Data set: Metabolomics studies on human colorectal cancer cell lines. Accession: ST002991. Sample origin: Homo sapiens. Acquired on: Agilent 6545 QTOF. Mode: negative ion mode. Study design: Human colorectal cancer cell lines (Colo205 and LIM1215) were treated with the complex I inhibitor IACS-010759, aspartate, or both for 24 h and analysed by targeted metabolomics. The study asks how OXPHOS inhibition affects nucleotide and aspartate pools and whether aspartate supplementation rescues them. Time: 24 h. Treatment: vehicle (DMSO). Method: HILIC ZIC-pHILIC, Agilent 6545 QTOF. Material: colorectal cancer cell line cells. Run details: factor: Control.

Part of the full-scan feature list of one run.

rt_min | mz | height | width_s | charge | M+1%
4.34 | 944.937 | 2.8e3 | 112 | - | -
4.34 | 430.243 | 2.4e3 | 15 | - | -
4.34 | 313.197 | 2.1e3 | 5 | - | -
4.34 | 380.999 | 2.0e3 | 14 | - | -
4.34 | 480.333 | 1.9e3 | 6 | - | -
4.35 | 298.194 | 6.9e3 | 17 | - | -
4.35 | 301.125 | 4.6e3 | 11 | - | -
4.35 | 418.099 | 3.8e3 | 62 | - | -
4.35 | 331.174 | 3.1e3 | 13 | - | -
4.35 | 265.151 | 3.0e3 | 13 | - | -
4.35 | 258.188 | 2.1e3 | 9 | - | -
4.36 | 225.089 | 8.4e3 | 19 | - | -
4.36 | 235.188 | 5.5e3 | 16 | - | -
4.36 | 223.170 | 5.4e3 | 99 | - | -
4.36 | 111.000 | 2.4e3 | 81 | - | -
4.36 | 331.001 | 2.4e3 | 15 | - | -
4.36 | 257.158 | 2.4e3 | 5 | - | -
4.36 | 295.181 | 2.2e3 | 6 | - | -
4.36 | 347.169 | 2.1e3 | 22 | - | -
4.37 | 225.109 | 5.1e3 | 21 | - | -
4.37 | 317.160 | 4.4e3 | 16 | - | -
4.37 | 213.113 | 3.3e3 | 20 | - | -
4.37 | 244.176 | 2.9e3 | 13 | - | -
4.37 | 205.108 | 2.4e3 | 14 | - | -
4.39 | 239.159 | 6.2e3 | 30 | - | -
4.39 | 244.154 | 5.4e3 | 16 | - | -
4.39 | 223.188 | 2.9e3 | 70 | - | -
4.39 | 317.183 | 2.8e3 | 12 | - | -
4.39 | 113.061 | 2.0e3 | 34 | - | -
4.39 | 269.160 | 1.9e3 | 7 | - | -
4.40 | 494.969 | 7.9e3 | 112 | - | -
4.40 | 238.145 | 3.3e3 | 17 | - | -
4.40 | 271.145 | 2.1e3 | 7 | - | -
4.41 | 190.068 | 2.7e3 | 25 | - | -
4.41 | 255.158 | 2.7e3 | 22 | - | -
4.42 | 120.053 | 5.8e3 | 87 | - | -
4.42 | 603.985 | 2.7e3 | 11 | - | -
4.42 | 342.025 | 2.4e3 | 30 | - | -
4.42 | 375.199 | 1.9e3 | 20 | - | -
4.43 | 108.020 | 2.2e3 | 55 | - | -
4.43 | 720.527 | 2.0e3 | 12 | - | -
4.43 | 313.194 | 1.9e3 | 6 | - | -
4.44 | 155.071 | 4.2e3 | 10 | - | -
4.44 | 326.030 | 1.8e3 | 18 | - | -
4.45 | 544.965 | 7.4e3 | 135 | - | -
4.45 | 360.238 | 3.2e3 | 16 | - | -
4.45 | 693.971 | 2.0e3 | 51 | - | -
4.46 | 311.187 | 6.2e3 | 6 | - | -
4.46 | 189.113 | 4.7e3 | 9 | - | -
4.46 | 199.061 | 2.5e3 | 41 | - | -
4.46 | 217.108 | 2.4e3 | 53 | - | -
4.46 | 844.602 | 2.2e3 | 10 | - | -
4.46 | 287.172 | 1.9e3 | 15 | - | -
4.48 | 544.991 | 3.6e3 | 9 | - | -
4.48 | 267.179 | 2.5e3 | 26 | - | -
4.48 | 189.130 | 2.4e3 | 25 | - | -
4.48 | 87.009 | 2.3e3 | 54 | - | -
4.48 | 329.116 | 2.0e3 | 10 | - | -
4.49 | 129.070 | 3.4e3 | 7 | - | -
4.49 | 171.103 | 2.9e3 | 34 | - | -
4.49 | 175.097 | 2.8e3 | 14 | - | -
4.49 | 115.076 | 2.7e3 | 5 | - | -
4.49 | 1030.353 | 2.0e3 | 9 | - | -
4.50 | 311.177 | 7.7e3 | 3 | - | -
4.50 | 129.056 | 6.2e3 | 7 | - | -
4.50 | 243.123 | 4.5e3 | 18 | - | -
4.50 | 227.092 | 4.2e3 | 44 | - | -
4.50 | 66.020 | 3.1e3 | 31 | - | -
4.50 | 138.020 | 2.9e3 | 81 | - | -
4.50 | 290.130 | 2.1e3 | 9 | - | -
4.51 | 303.163 | 6.8e3 | 9 | - | -
4.51 | 197.154 | 4.3e3 | 7 | - | -
4.51 | 301.162 | 2.9e3 | 11 | - | -
4.51 | 301.126 | 2.9e3 | 5 | - | -
4.51 | 197.171 | 2.4e3 | 5 | - | -
4.51 | 435.106 | 2.2e3 | 5 | - | -
4.51 | 317.187 | 2.1e3 | 7 | - | -
4.51 | 183.102 | 2.0e3 | 14 | - | -
4.51 | 842.550 | 1.9e3 | 40 | - | -
4.51 | 187.097 | 1.9e3 | 14 | - | -
4.52 | 339.198 | 5.0e3 | 14 | - | -
4.52 | 236.095 | 3.8e3 | 5 | - | -
4.52 | 526.350 | 3.1e3 | 5 | - | -
4.52 | 213.076 | 3.0e3 | 17 | - | -
4.52 | 229.160 | 2.8e3 | 6 | - | -
4.52 | 203.091 | 2.3e3 | 6 | - | -
4.52 | 337.159 | 2.2e3 | 9 | - | -
4.52 | 229.071 | 2.1e3 | 7 | - | -
4.53 | 289.129 | 7.4e3 | 7 | - | -
4.53 | 211.097 | 6.8e3 | 49 | 1 | 19
4.53 | 202.108 | 5.8e3 | 4 | - | -
4.53 | 289.150 | 4.3e3 | 5 | - | -
4.53 | 211.116 | 3.7e3 | 9 | - | -
4.53 | 287.149 | 3.3e3 | 13 | - | -
4.53 | 345.154 | 3.0e3 | 8 | - | -
4.53 | 215.092 | 2.7e3 | 36 | - | -
4.53 | 199.007 | 2.6e3 | 5 | - | -
4.53 | 257.173 | 2.6e3 | 7 | - | -
4.53 | 201.077 | 2.5e3 | 13 | - | -
4.53 | 259.118 | 2.5e3 | 30 | - | -
4.53 | 402.211 | 2.4e3 | 3 | - | -
4.53 | 285.133 | 2.3e3 | 13 | - | -
4.53 | 416.227 | 2.2e3 | 11 | - | -
4.53 | 231.122 | 2.1e3 | 13 | - | -
4.53 | 234.988 | 1.8e3 | 14 | - | -
4.54 | 227.128 | 5.1e3 | 7 | - | -
4.54 | 200.129 | 4.7e3 | 3 | - | -
4.54 | 261.133 | 4.2e3 | 5 | - | -
4.54 | 512.333 | 2.8e3 | 5 | - | -
4.54 | 157.087 | 2.4e3 | 14 | - | -
4.54 | 185.081 | 2.4e3 | 7 | - | -
4.54 | 348.180 | 2.1e3 | 5 | - | -
4.54 | 229.107 | 2.0e3 | 27 | - | -
4.54 | 367.175 | 1.9e3 | 14 | - | -
4.56 | 243.159 | 7.5e3 | 3 | - | -
4.56 | 187.061 | 2.6e3 | 49 | - | -
4.56 | 227.147 | 2.6e3 | 32 | - | -
4.56 | 281.002 | 2.5e3 | 22 | - | -
4.56 | 257.102 | 1.8e3 | 6 | - | -
4.57 | 247.452 | 3.2e3 | 11 | - | -
4.58 | 149.995 | 2.0e3 | 45 | - | -
4.60 | 746.546 | 3.1e3 | 4 | - | -
4.61 | 603.960 | 5.9e3 | 740 | - | -
4.66 | 245.918 | 2.1e3 | 65 | - | -
4.67 | 243.159 | 6.1e3 | 3 | - | -
4.68 | 904.552 | 2.5e3 | 80 | - | -
4.69 | 325.203 | 3.1e3 | 4 | - | -
4.69 | 225.110 | 2.0e3 | 14 | - | -
4.69 | 164.999 | 1.9e3 | 16 | - | -
4.72 | 119.907 | 2.2e3 | 43 | - | -
4.75 | 444.997 | 3.2e3 | 7 | - | -
4.75 | 746.545 | 3.0e3 | 18 | - | -
4.76 | 166.054 | 4.1e3 | 26 | - | -
4.77 | 603.985 | 2.6e3 | 16 | - | -
4.78 | 154.037 | 2.0e3 | 64 | - | -
4.79 | 211.115 | 2.5e3 | 16 | - | -
4.79 | 594.989 | 2.0e3 | 4 | - | -
4.80 | 200.129 | 2.9e3 | 17 | - | -
4.80 | 112.028 | 2.1e3 | 52 | - | -
4.80 | 175.097 | 1.8e3 | 12 | - | -
4.83 | 644.986 | 2.1e3 | 22 | - | -
4.85 | 188.035 | 3.9e3 | 51 | - | -
4.85 | 188.052 | 1.9e3 | 20 | - | -
4.86 | 169.099 | 3.0e3 | 47 | - | -
4.87 | 250.976 | 2.5e3 | 16 | - | -
4.87 | 185.082 | 1.9e3 | 35 | - | -
4.89 | 765.566 | 2.4e3 | 16 | - | -
4.95 | 247.454 | 3.7e3 | 3 | - | -
4.96 | 325.205 | 2.4e3 | 5 | - | -
4.97 | 122.912 | 3.6e3 | 79 | - | -
4.98 | 122.898 | 6.4e3 | 101 | - | -
5.02 | 560.899 | 7.0e3 | 21 | - | -
5.03 | 331.000 | 1.8e3 | 3 | - | -
5.04 | 247.457 | 3.5e3 | 5 | - | -
5.08 | 352.098 | 1.8e3 | 30 | - | -
5.14 | 190.069 | 3.3e3 | 29 | - | -
5.14 | 144.045 | 2.4e3 | 72 | - | -
5.14 | 189.033 | 2.3e3 | 51 | - | -
5.14 | 188.052 | 2.1e3 | 27 | - | -
5.15 | 190.053 | 5.6e3 | 39 | - | -
5.15 | 117.911 | 2.1e3 | 80 | - | -
5.20 | 173.045 | 3.4e3 | 7 | - | -
5.21 | 594.989 | 2.1e3 | 19 | - | -
5.22 | 247.451 | 3.4e3 | 9 | - | -
5.23 | 339.222 | 2.1e3 | 19 | - | -
5.24 | 111.001 | 2.5e3 | 34 | - | -
5.25 | 87.008 | 2.1e3 | 29 | - | -
5.27 | 394.998 | 3.0e3 | 41 | - | -
5.27 | 416.112 | 2.2e3 | 20 | - | -
5.28 | 644.991 | 1.8e3 | 3 | - | -
5.30 | 444.997 | 3.1e3 | 9 | - | -
5.30 | 471.966 | 2.1e3 | 9 | - | -
5.31 | 112.015 | 4.4e3 | 95 | - | -
5.31 | 326.030 | 2.3e3 | 46 | - | -
5.31 | 430.973 | 1.9e3 | 41 | - | -
5.32 | 241.162 | 2.8e3 | 11 | - | -
5.32 | 250.976 | 2.6e3 | 24 | - | -
5.32 | 166.070 | 2.1e3 | 76 | - | -
5.32 | 283.284 | 2.0e3 | 9 | - | -
5.33 | 436.090 | 2.8e3 | 5 | - | -
5.33 | 245.918 | 1.9e3 | 30 | - | -
5.34 | 241.144 | 5.1e3 | 13 | - | -
5.36 | 250.980 | 2.1e3 | 7 | - | -
5.36 | 109.934 | 1.9e3 | 5 | - | -
5.37 | 418.099 | 3.2e3 | 23 | - | -
5.39 | 237.143 | 4.7e3 | 30 | - | -
5.39 | 238.127 | 1.9e3 | 16 | - | -
5.40 | 200.129 | 3.1e3 | 4 | - | -
5.40 | 185.082 | 2.2e3 | 15 | - | -
5.40 | 268.011 | 1.8e3 | 5 | - | -
5.41 | 187.061 | 2.7e3 | 7 | - | -
5.41 | 119.907 | 1.9e3 | 18 | - | -
5.42 | 257.102 | 2.3e3 | 57 | - | -
5.45 | 344.999 | 2.4e3 | 15 | - | -
5.45 | 211.099 | 2.2e3 | 9 | - | -
5.47 | 190.071 | 3.5e3 | 40 | - | -
5.48 | 257.083 | 3.7e3 | 47 | - | -
5.48 | 544.991 | 2.3e3 | 7 | - | -
5.50 | 190.053 | 5.9e3 | 34 | - | -
5.52 | 562.902 | 2.6e3 | 9 | - | -
